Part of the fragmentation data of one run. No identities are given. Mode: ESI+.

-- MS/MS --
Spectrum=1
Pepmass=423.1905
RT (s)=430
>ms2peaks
123.1213 [4] 133.0872 [3] 162.9861 [3] 180.9867 [3]
207.0603 [3] 243.1123 [3] 277.1120 [3] 301.1493 [25]
302.1552 [4] 335.1948 [3] 339.2324 [4] 353.2062 [11]
354.2142 [3] 357.2477 [5] 371.2202 [15] 420.2917 [30]
421.2985 [8] 423.1902 [100]

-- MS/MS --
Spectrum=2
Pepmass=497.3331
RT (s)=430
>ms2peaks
73.0335 [1] 89.0639 [3] 133.0887 [5] 149.0633 [1]
166.0952 [2] 177.1200 [3] 241.2225 [3] 350.2127 [2]
371.2185 [1] 443.3606 [1] 494.3254 [9] 494.8279 [11]
495.3296 [4] 495.8297 [1] 497.3326 [100]

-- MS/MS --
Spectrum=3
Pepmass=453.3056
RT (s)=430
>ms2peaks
89.0631 [5] 124.0858 [3] 133.0895 [10] 149.0639 [3]
177.1181 [4] 233.0857 [2] 251.0858 [6] 277.1028 [4]
321.1369 [3] 333.1904 [3] 371.2139 [3] 428.2940 [4]
428.7786 [3] 450.3008 [35] 450.7957 [25] 451.2714 [5]
451.3023 [7] 451.8023 [3] 453.3055 [100]

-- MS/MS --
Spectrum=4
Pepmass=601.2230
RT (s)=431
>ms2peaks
89.0620 [1] 105.0351 [1] 121.0669 [1] 133.0899 [2]
149.0645 [1] 177.1180 [1] 233.0851 [15] 234.0901 [2]
261.1169 [1] 261.2287 [1] 365.1452 [2] 381.1046 [16]
382.1102 [4] 409.1395 [1] 421.1432 [1] 479.1820 [12]
480.1839 [4] 598.3626 [1] 599.3717 [1] 601.2218 [100]

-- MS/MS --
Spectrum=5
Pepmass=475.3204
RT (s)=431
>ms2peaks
89.0626 [4] 133.0900 [5] 166.0950 [2] 381.3300 [2]
427.3322 [3] 450.2963 [2] 472.3088 [18] 472.8155 [14]
473.3589 [100] 475.3206 [99]

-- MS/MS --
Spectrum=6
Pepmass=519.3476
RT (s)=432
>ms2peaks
89.0642 [3] 133.0894 [2] 177.1166 [2] 516.3368 [11]
516.8415 [9] 517.3860 [70] 519.3469 [100]

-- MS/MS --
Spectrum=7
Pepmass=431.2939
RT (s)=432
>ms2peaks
89.0630 [2] 102.0691 [3] 133.0906 [4] 207.0602 [2]
251.0854 [5] 321.1290 [3] 406.2709 [3] 406.7779 [2]
428.2844 [20] 428.7306 [2] 428.7858 [18] 429.3320 [100]
431.2923 [31]

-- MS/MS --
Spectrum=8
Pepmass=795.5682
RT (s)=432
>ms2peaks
792.4885 [1] 793.5449 [1] 795.5665 [100]

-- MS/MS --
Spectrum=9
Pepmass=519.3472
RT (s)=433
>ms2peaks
89.0619 [2] 133.0909 [5] 144.0817 [2] 177.1177 [2]
245.1476 [1] 251.0904 [1] 277.1048 [1] 289.1721 [1]
449.1830 [1] 516.3383 [9] 516.8398 [8] 517.3856 [55]
519.3478 [100]

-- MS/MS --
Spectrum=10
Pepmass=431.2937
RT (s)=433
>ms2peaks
133.0907 [4] 233.0786 [4] 251.0868 [3] 274.1873 [2]
406.2809 [3] 428.2836 [23] 428.7840 [17] 429.3302 [100]
431.2954 [27]

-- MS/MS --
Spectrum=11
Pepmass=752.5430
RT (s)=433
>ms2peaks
749.4750 [2] 749.5203 [3] 749.9703 [1] 750.5345 [2]
752.5435 [100]

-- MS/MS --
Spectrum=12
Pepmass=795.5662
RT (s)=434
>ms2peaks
793.4981 [1] 793.5432 [1] 795.5667 [100]

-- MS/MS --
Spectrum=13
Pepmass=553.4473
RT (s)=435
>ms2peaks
71.0898 [4] 85.1056 [3] 89.0628 [28] 99.1214 [4]
107.0717 [4] 133.0900 [47] 134.0927 [7] 135.1013 [3]
144.0832 [5] 163.1168 [3] 177.1187 [17] 178.1199 [3]
195.1235 [3] 251.0863 [3] 283.1820 [3] 327.2088 [3]
333.1944 [5] 371.2368 [6] 406.2699 [4] 519.3438 [5]
527.3307 [5] 551.3691 [100] 551.8535 [6] 553.4496 [4]

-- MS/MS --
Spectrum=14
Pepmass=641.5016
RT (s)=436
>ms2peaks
85.1054 [17] 89.0630 [54] 99.1236 [5] 113.1356 [10]
117.0942 [7] 131.0711 [5] 133.0898 [100] 134.0926 [7]
175.1010 [6] 177.1182 [30] 179.1175 [4] 183.2122 [5]
219.1305 [4] 221.1434 [9] 227.2444 [5] 239.1150 [4]
251.0863 [6] 271.2732 [4] 283.1852 [4] 311.2479 [4]
311.2720 [11] 337.1187 [6] 340.2226 [5] 384.2526 [5]
469.2764 [4] 627.4920 [4] 638.4149 [6] 639.4202 [40]
639.8721 [4] 639.9043 [10] 641.5084 [6]

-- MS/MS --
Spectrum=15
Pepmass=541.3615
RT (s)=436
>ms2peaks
85.1050 [1] 89.0632 [3] 124.0876 [1] 133.0900 [4]
144.0826 [1] 149.0654 [1] 177.1164 [2] 221.1440 [1]
251.0895 [1] 277.1000 [1] 289.1698 [1] 318.2108 [1]
331.1781 [1] 333.1996 [1] 389.2723 [1] 503.3330 [1]
538.3514 [8] 538.8492 [6] 539.3171 [1] 539.3575 [4]
541.3599 [100]

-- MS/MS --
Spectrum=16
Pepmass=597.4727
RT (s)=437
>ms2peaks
57.0751 [5] 85.1048 [13] 89.0627 [71] 105.0371 [6]
113.1355 [7] 117.0945 [10] 127.1481 [5] 133.0901 [100]
134.0924 [7] 139.0795 [5] 149.0650 [10] 163.0814 [7]
169.2023 [5] 177.1181 [50] 193.0878 [5] 221.1419 [7]
233.0830 [26] 261.1106 [7] 311.2626 [7] 318.2127 [6]
327.2089 [9] 340.2283 [5] 371.2390 [6] 381.1059 [38]
382.1103 [5] 399.1588 [8] 407.0653 [7] 415.2621 [7]
479.1825 [25] 548.3677 [9] 549.3735 [5] 563.3829 [5]
594.4083 [7] 595.3947 [56] 595.8718 [13]

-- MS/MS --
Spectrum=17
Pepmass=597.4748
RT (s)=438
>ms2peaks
85.1048 [9] 87.0479 [6] 89.0623 [44] 99.1206 [4]
111.1189 [4] 113.1350 [6] 127.1531 [8] 133.0896 [100]
134.0897 [6] 135.0952 [5] 149.0619 [11] 163.0830 [7]
175.1041 [4] 177.0779 [4] 177.1161 [42] 178.1203 [5]
183.2163 [5] 221.1466 [9] 233.0837 [23] 271.2695 [5]
296.2036 [4] 311.2646 [10] 315.2932 [4] 362.2402 [5]
371.2329 [5] 381.1041 [24] 382.1161 [5] 415.2672 [6]
479.1821 [13] 480.1862 [4] 563.3594 [5] 594.3698 [5]
594.4014 [9] 595.3966 [41] 595.8757 [6]

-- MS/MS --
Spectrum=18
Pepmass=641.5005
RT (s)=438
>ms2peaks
85.1037 [16] 89.0640 [50] 111.1208 [6] 117.0929 [11]
127.1534 [12] 131.0741 [5] 133.0900 [100] 134.0932 [8]
153.0946 [5] 161.1221 [4] 177.1175 [42] 178.1190 [8]
183.2162 [12] 221.1419 [8] 227.1399 [6] 271.2534 [4]
327.1988 [5] 333.2171 [5] 337.1198 [6] 340.7285 [8]
371.1712 [6] 371.2346 [4] 384.2523 [7] 459.2937 [6]
575.4269 [5] 607.3690 [6] 638.4231 [7] 639.4138 [24]
639.9008 [9] 641.4937 [6]

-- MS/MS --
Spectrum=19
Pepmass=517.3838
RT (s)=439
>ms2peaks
89.0627 [1] 133.0903 [2] 144.0805 [1] 177.1144 [1]
251.0882 [1] 289.1698 [1] 296.2007 [1] 333.1972 [1]
449.1774 [1] 514.3217 [1] 514.8354 [1] 515.3252 [1]
515.3749 [1] 517.3857 [100]

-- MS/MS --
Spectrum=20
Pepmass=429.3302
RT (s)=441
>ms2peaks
80.0601 [1] 85.1031 [1] 89.0630 [2] 105.0372 [1]
133.0883 [1] 189.0475 [1] 195.0731 [1] 207.0602 [1]
233.0755 [1] 240.1230 [1] 251.0881 [2] 274.1880 [1]
277.1022 [2] 337.1880 [1] 406.2648 [1] 406.7722 [1]
407.2749 [1] 427.3149 [1] 429.3308 [100]

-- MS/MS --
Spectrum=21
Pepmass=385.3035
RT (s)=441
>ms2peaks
161.0690 [2] 163.0325 [2] 181.0416 [1] 183.0853 [2]
207.0617 [2] 225.0685 [1] 233.0757 [2] 251.0855 [4]
277.1031 [4] 278.1077 [1] 321.1294 [1] 362.2377 [3]
362.7483 [2] 365.1576 [2] 385.3036 [100]

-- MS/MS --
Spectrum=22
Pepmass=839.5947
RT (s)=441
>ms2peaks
133.0894 [1] 837.5716 [1] 839.5928 [100]

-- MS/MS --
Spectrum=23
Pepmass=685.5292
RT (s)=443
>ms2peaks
85.1045 [11] 87.0465 [5] 89.0632 [40] 97.1032 [3]
99.1223 [8] 113.1358 [4] 117.0896 [4] 127.1514 [9]
131.0731 [8] 133.0900 [100] 134.0928 [12] 135.1074 [4]
161.1237 [4] 177.1174 [61] 178.1239 [6] 183.2178 [10]
221.1450 [11] 227.1404 [3] 227.2405 [9] 265.1709 [7]
271.2702 [9] 315.3004 [4] 353.2283 [3] 355.2936 [13]
362.2381 [3] 385.1924 [4] 459.2956 [5] 503.3182 [4]
619.4582 [6] 636.4213 [4] 682.4199 [4] 682.4713 [9]
683.4396 [16] 683.9295 [7]

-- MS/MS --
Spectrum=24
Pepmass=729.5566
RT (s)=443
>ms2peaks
71.0880 [3] 85.1048 [10] 87.0463 [6] 89.0628 [32]
99.1210 [3] 113.1373 [11] 117.0943 [11] 127.1508 [5]
131.0766 [10] 133.0902 [100] 134.0912 [9] 141.1681 [5]
161.1190 [5] 175.0988 [5] 177.1172 [62] 178.1182 [4]
179.1340 [4] 183.2165 [18] 221.1431 [11] 227.2404 [5]
265.1713 [9] 271.2708 [5] 315.2971 [7] 316.3010 [3]
467.3846 [4] 547.3467 [7] 663.4865 [14] 680.4551 [6]
695.4192 [5] 697.4233 [5] 726.4854 [8] 726.9451 [3]
727.4548 [11] 727.9514 [8] 729.5666 [6]

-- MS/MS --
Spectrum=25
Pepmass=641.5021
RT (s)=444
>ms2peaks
85.1064 [2] 89.0627 [11] 133.0893 [22] 177.1169 [9]
183.2172 [3] 325.2079 [100] 326.2110 [18] 327.2150 [3]
337.1142 [65] 338.1163 [14] 339.1176 [3] 639.4231 [2]

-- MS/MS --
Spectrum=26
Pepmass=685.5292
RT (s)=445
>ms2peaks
73.0716 [4] 85.1050 [7] 87.0479 [9] 89.0630 [51]
99.1209 [8] 113.1366 [5] 117.0942 [9] 127.1538 [4]
133.0906 [100] 134.0927 [6] 141.1665 [6] 177.1169 [42]
178.1212 [6] 183.2149 [17] 221.1461 [8] 227.2441 [7]
265.1686 [5] 271.2732 [7] 309.1968 [5] 315.3001 [9]
325.2062 [4] 327.2104 [5] 355.2558 [5] 355.2930 [12]
371.1753 [5] 384.2556 [4] 445.2462 [11] 446.2572 [4]
472.3098 [5] 619.4504 [6] 636.4238 [4] 651.3990 [5]
681.4564 [4] 682.4532 [12] 683.4290 [8] 683.9259 [4]

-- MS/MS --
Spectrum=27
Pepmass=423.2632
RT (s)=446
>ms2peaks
134.9875 [9] 152.9991 [45] 162.9835 [34] 180.9947 [100]
181.9976 [4] 199.0058 [19] 237.0588 [5]

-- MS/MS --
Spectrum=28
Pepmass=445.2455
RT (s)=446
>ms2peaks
179.0732 [4] 259.0411 [3] 315.1056 [4] 333.1158 [3]
389.1813 [6] 443.3471 [100] 445.2452 [13]

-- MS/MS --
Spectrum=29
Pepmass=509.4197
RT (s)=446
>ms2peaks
71.0890 [15] 85.1041 [18] 89.0631 [81] 90.0689 [6]
97.1059 [7] 99.1200 [8] 127.1522 [5] 133.0901 [100]
134.0951 [16] 177.1174 [49] 183.2144 [5] 195.1254 [6]
217.1520 [5] 221.1375 [7] 233.0797 [6] 271.2689 [6]
274.1889 [5] 277.1011 [6] 283.1841 [11] 285.0535 [5]
288.8993 [5] 296.2005 [92] 296.7040 [44] 297.2044 [13]
303.0957 [7] 327.2105 [13] 341.1165 [5] 349.0860 [8]
357.1078 [5] 362.2390 [6] 367.0983 [6] 385.1078 [7]
397.1791 [8] 441.1662 [17] 442.1729 [7] 507.3292 [15]

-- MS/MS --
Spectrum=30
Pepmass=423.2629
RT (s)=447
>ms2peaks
134.9880 [10] 152.9990 [48] 162.9837 [35] 180.9948 [100]
181.9981 [4] 199.0055 [17] 237.0589 [4]

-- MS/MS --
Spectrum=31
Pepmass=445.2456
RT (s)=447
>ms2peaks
179.0728 [3] 259.0413 [3] 315.1053 [3] 333.1169 [2]
389.1813 [5] 443.3472 [100] 445.2454 [11]

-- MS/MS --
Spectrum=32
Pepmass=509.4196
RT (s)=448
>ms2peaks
71.0899 [12] 85.1049 [15] 89.0632 [64] 90.0672 [7]
99.1197 [7] 113.1339 [6] 117.0938 [8] 127.1554 [8]
133.0896 [100] 134.0912 [8] 141.1685 [5] 151.0958 [7]
177.1174 [44] 178.1201 [4] 181.2001 [4] 183.2156 [11]
257.0541 [5] 274.1897 [12] 283.1835 [12] 296.2018 [88]
296.7030 [25] 297.2075 [5] 303.0937 [6] 327.2141 [10]
341.1104 [4] 367.0948 [11] 441.1674 [16] 460.3147 [5]
465.3992 [8] 475.2848 [5] 507.2220 [6] 507.3257 [24]

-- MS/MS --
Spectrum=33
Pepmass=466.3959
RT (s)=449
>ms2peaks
71.0892 [13] 85.1039 [16] 89.0631 [90] 99.1206 [8]
113.1337 [6] 133.0894 [100] 134.0947 [7] 135.1190 [5]
152.9994 [20] 161.0701 [12] 162.9833 [30] 177.1168 [31]
178.1223 [5] 180.9938 [68] 183.2146 [7] 195.1293 [12]
199.0073 [21] 199.1559 [5] 237.0581 [8] 239.1560 [7]
252.1709 [32] 283.1840 [17] 289.1708 [5] 293.1285 [5]
311.1363 [6] 318.2159 [8] 333.1985 [6] 367.1910 [5]
421.3617 [7] 463.3179 [10]

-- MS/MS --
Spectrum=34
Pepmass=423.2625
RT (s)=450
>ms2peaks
89.0638 [2] 134.9877 [10] 152.9989 [52] 162.9834 [36]
180.9945 [100] 181.9974 [5] 199.0056 [19] 237.0582 [5]

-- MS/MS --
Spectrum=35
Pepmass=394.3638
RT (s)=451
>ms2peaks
71.0891 [16] 85.1048 [18] 89.0622 [78] 133.0907 [60]
151.1009 [23] 177.1133 [18] 195.1286 [100] 295.0746 [20]
377.3387 [21]

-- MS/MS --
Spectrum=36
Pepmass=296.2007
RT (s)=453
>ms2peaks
95.0901 [7] 109.1054 [6] 137.0168 [6] 139.0559 [5]
145.0225 [13] 161.0694 [31] 163.0311 [12] 181.0431 [17]
183.0816 [21] 189.0465 [10] 205.0953 [34] 207.0584 [32]
225.0677 [12] 233.0746 [25] 251.0865 [40] 252.0900 [10]
274.1842 [12] 277.1012 [24] 296.1991 [100]

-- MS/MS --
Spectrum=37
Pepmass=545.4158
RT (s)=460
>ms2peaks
227.1416 [1] 233.0828 [1] 337.1119 [2] 459.3082 [1]
485.3660 [1] 487.3726 [1] 503.3360 [1] 543.3499 [1]
543.3988 [2] 545.4165 [100]

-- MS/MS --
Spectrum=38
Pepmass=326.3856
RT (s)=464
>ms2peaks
184.2085 [1] 186.2259 [19] 187.2312 [2] 326.3856 [100]

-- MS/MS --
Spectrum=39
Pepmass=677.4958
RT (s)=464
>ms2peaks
337.1129 [27] 338.1160 [5] 365.1436 [38] 366.1474 [8]
367.1502 [1] 631.4072 [1] 675.4708 [2] 677.4977 [100]

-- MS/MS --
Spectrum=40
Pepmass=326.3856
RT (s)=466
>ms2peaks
184.2130 [2] 186.2258 [20] 187.2297 [3] 277.1005 [1]
326.3862 [100]

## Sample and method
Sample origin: Homo sapiens
Instrument: maXis
Preparation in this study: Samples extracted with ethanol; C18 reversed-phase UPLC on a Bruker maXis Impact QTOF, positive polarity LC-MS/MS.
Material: skin swab
Method: C18 RP-UPLC maXis Impact positive mode
Clinical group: healthy late preterm infant
